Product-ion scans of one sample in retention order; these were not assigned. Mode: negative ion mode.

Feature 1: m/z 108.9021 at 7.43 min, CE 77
42.8860 395; 53.5247 403; 56.7223 378; 64.2747 380; 99.3905 374; 108.9026 999

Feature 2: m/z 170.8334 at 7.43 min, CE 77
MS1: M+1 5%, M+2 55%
53.0040 6; 87.1022 7; 159.9932 6; 170.8335 999

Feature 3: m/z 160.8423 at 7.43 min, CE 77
47.9958 8; 79.9728 8; 160.8424 999

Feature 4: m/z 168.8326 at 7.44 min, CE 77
90.8787 7; 92.8806 8; 168.8365 999

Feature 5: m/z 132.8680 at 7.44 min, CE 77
132.8339 6; 132.8681 999; 132.9005 20; 133.0519 5

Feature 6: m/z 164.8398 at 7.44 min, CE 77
91.9558 10; 149.0086 11; 150.8089 10; 164.8383 999

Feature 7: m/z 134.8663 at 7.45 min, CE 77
99.9259 49; 134.8656 999

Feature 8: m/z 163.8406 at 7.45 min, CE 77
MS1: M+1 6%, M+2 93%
56.0727 49; 79.0934 52; 95.0385 51; 126.9979 54; 163.8401 999

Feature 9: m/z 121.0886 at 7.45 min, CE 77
40.4736 31; 82.5414 31; 95.2532 38; 118.2068 34; 121.0887 999

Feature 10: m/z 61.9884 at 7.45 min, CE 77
45.9935 65; 61.9885 999

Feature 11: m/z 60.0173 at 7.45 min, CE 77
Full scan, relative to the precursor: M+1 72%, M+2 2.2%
60.0173 999

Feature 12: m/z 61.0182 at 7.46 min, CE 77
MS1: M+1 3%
47.9406 7; 61.0182 999

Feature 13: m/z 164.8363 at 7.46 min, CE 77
43.0235 11; 57.1997 11; 124.6757 11; 164.8383 999

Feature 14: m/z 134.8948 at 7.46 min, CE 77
99.9260 139; 134.8947 999

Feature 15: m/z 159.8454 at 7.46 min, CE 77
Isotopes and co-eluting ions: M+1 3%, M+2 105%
44.9081 62; 49.6313 61; 61.9885 157; 76.3005 61; 159.8457 999

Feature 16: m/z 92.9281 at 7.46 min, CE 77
51.9130 21; 79.9434 21; 92.9282 999

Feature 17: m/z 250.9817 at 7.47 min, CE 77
51.2149 983; 63.4921 874; 67.9088 936; 100.6183 801; 174.9595 999

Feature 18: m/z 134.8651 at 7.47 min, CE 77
99.9259 58; 134.8657 999

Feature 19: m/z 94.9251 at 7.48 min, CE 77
51.7041 28; 76.9699 64; 94.9252 999

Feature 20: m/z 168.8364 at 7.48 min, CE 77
125.0705 15; 168.8364 999

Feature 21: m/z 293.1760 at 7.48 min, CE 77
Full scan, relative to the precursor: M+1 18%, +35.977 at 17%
71.0139 64; 148.0528 42; 192.1166 70; 214.9160 31; 220.1470 557; 221.1551 999;
236.1054 537; 274.8828 111

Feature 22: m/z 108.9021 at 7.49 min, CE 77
43.0658 250; 54.6173 198; 78.4439 208; 108.9020 999

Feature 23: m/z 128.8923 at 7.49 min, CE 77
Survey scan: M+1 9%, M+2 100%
49.9957 41; 63.0926 42; 73.0732 39; 128.8924 999

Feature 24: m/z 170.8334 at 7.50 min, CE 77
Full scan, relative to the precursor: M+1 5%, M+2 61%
170.8335 999

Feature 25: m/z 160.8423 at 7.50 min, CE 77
42.9745 7; 160.8424 999

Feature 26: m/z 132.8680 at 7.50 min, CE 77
97.9318 7; 132.8681 999

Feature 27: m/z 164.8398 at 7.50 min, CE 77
74.4355 12; 76.0988 12; 78.7025 12; 78.7084 15; 93.5916 12; 164.8383 999

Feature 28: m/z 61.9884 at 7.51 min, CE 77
45.9935 72; 61.9885 999

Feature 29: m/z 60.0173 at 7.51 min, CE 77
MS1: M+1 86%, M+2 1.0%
60.0173 999

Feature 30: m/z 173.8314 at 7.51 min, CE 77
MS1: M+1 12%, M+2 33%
77.9700 60; 155.9473 204; 157.1203 70; 173.8316 999

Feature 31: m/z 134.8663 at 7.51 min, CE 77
99.9261 57; 134.8657 999

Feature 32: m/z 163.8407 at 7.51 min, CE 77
45.6923 52; 74.2562 49; 82.8041 54; 109.6554 50; 163.8401 999

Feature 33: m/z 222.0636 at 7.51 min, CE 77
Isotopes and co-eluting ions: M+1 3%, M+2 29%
59.7055 877; 60.8190 921; 63.7880 864; 109.6796 999

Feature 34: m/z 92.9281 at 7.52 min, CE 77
49.4615 33; 64.9723 32; 72.8284 38; 92.9282 999

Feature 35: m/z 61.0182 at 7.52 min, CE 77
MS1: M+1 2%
61.0181 999

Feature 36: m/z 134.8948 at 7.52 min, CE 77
99.9259 147; 134.8946 999

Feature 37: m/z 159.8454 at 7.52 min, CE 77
46.7607 73; 61.9887 75; 64.1922 76; 68.7120 58; 88.9288 74; 90.6155 65;
91.3659 59; 159.8453 999

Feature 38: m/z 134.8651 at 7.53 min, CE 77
99.9259 54; 134.8656 999

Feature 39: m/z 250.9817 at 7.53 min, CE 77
71.6607 874; 181.4424 807; 196.9939 999; 235.2966 766

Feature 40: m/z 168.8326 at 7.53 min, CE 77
125.0707 21; 168.8364 999

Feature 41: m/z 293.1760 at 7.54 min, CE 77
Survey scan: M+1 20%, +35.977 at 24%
71.0141 56; 148.0541 30; 192.1157 60; 220.1465 528; 221.1548 999; 236.1055 559;
236.1335 41; 274.8815 58

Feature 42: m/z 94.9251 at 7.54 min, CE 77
76.9700 60; 90.9709 44; 94.9253 999

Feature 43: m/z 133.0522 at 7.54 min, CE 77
97.9317 34; 133.0522 999

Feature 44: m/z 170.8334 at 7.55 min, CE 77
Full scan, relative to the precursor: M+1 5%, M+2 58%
170.8335 999; 171.1003 7

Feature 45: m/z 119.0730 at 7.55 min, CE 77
42.4795 26; 53.5247 28; 70.0958 28; 110.6628 28; 116.3773 25; 119.0730 999

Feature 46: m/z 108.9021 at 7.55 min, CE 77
42.1274 155; 66.7537 147; 108.9024 999

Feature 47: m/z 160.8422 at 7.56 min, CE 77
160.8424 999

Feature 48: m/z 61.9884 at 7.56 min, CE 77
45.9935 82; 61.9884 999

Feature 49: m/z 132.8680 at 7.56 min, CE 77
132.8413 7; 132.8680 999; 132.9007 19; 132.9106 6; 133.0524 118

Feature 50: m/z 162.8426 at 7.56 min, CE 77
48.9013 7; 118.9925 10; 162.8400 999

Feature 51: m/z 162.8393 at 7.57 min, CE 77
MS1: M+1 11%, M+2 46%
162.8400 999

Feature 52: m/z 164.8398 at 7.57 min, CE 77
44.5203 12; 52.1872 12; 148.0613 11; 164.8382 999

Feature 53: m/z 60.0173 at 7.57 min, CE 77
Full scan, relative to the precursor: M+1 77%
60.0173 999

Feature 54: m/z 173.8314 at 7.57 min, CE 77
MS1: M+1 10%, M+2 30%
49.5769 60; 54.7286 64; 56.3419 71; 95.2233 64; 155.9477 189; 173.8317 999

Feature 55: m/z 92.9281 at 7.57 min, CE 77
42.4952 36; 51.2530 35; 63.1436 29; 65.3829 34; 72.7208 32; 92.9281 999

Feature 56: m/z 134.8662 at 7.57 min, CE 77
99.9259 61; 134.8656 999

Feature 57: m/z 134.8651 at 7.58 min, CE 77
99.9260 67; 134.8656 999

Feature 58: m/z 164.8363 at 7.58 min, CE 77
126.0270 8; 164.8382 999

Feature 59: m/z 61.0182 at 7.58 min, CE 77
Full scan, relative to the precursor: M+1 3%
55.9005 10; 61.0182 999

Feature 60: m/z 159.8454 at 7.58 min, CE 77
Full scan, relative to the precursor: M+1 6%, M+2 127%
61.9884 160; 132.9093 64; 146.1638 62; 159.8455 999

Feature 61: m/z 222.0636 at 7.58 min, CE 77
86.0354 878; 123.9022 999; 206.7718 904

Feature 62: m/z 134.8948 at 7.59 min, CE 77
99.9260 131; 134.8946 999

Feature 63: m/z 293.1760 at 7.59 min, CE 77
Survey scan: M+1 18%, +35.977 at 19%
71.0141 49; 192.1160 64; 218.0922 40; 220.1472 566; 220.1741 33; 221.1549 999;
221.1822 51; 232.9267 37; 236.1057 529; 274.8816 96

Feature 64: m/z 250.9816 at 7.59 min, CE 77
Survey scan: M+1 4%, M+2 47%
77.8181 589; 81.0675 536; 81.5511 649; 102.3459 608; 178.9835 999

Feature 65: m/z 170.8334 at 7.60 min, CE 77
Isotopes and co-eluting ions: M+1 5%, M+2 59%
99.8608 6; 170.8335 999

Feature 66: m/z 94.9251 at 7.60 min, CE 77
53.0530 45; 76.9702 69; 78.0298 42; 94.9252 999

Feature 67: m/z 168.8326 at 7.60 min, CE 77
51.0801 6; 78.0650 7; 107.9052 6; 126.9039 8; 168.8365 999

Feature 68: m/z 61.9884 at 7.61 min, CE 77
45.9935 67; 61.9885 999

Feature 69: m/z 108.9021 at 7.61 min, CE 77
42.5875 210; 81.6227 191; 108.9022 999

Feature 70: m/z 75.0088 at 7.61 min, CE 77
41.2635 55; 75.0089 999

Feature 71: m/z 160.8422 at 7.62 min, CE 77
116.9290 6; 160.8424 999

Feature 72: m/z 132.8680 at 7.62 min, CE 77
132.8416 9; 132.8681 999; 132.9008 17; 132.9104 5; 133.0522 10

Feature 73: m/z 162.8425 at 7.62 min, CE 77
162.8401 999; 162.8693 11

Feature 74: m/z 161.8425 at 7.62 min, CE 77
45.3053 58; 53.9273 50; 54.5674 52; 71.4552 58; 71.8708 55; 74.1152 51;
94.0890 51; 105.4602 65; 161.8425 999

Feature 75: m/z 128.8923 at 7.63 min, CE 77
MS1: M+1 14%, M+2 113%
116.0128 26; 128.8925 999

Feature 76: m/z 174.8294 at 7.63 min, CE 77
174.8285 999

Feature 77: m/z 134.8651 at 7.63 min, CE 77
99.9260 74; 134.8657 999

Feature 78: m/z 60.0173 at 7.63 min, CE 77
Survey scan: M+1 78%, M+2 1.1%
59.0139 7; 60.0173 999

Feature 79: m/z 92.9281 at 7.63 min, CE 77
41.4762 36; 42.4991 37; 46.0455 46; 56.6505 38; 66.6680 45; 74.9306 38;
75.6498 42; 83.4580 39; 92.9282 999

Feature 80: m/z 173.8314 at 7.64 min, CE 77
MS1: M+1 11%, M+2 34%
115.1085 48; 136.8635 102; 155.9473 111; 173.8314 999

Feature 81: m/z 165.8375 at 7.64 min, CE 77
68.8978 64; 79.9577 84; 165.8377 999

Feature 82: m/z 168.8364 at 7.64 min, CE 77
97.9305 8; 168.8364 999

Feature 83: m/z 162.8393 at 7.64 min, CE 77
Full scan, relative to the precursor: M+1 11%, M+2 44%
162.8400 999

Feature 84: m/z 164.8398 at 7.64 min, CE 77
41.9520 9; 46.9253 10; 114.9974 9; 164.8381 999

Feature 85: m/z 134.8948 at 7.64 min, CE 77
99.9259 146; 134.8946 999

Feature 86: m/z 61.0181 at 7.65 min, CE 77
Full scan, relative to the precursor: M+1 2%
61.0181 999

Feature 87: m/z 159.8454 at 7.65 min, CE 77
61.9885 473; 64.9778 79; 99.9251 65; 159.8452 999

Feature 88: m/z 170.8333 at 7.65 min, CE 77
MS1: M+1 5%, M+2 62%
49.9308 6; 170.8335 999

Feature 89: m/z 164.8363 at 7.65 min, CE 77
57.0353 6; 57.0398 7; 162.8786 6; 164.8380 999

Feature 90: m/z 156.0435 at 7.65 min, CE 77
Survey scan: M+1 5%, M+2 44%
61.9885 999

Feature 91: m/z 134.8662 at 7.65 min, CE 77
99.9259 71; 134.8656 999

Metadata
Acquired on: Thermo Orbitrap Exploris 240
Preparation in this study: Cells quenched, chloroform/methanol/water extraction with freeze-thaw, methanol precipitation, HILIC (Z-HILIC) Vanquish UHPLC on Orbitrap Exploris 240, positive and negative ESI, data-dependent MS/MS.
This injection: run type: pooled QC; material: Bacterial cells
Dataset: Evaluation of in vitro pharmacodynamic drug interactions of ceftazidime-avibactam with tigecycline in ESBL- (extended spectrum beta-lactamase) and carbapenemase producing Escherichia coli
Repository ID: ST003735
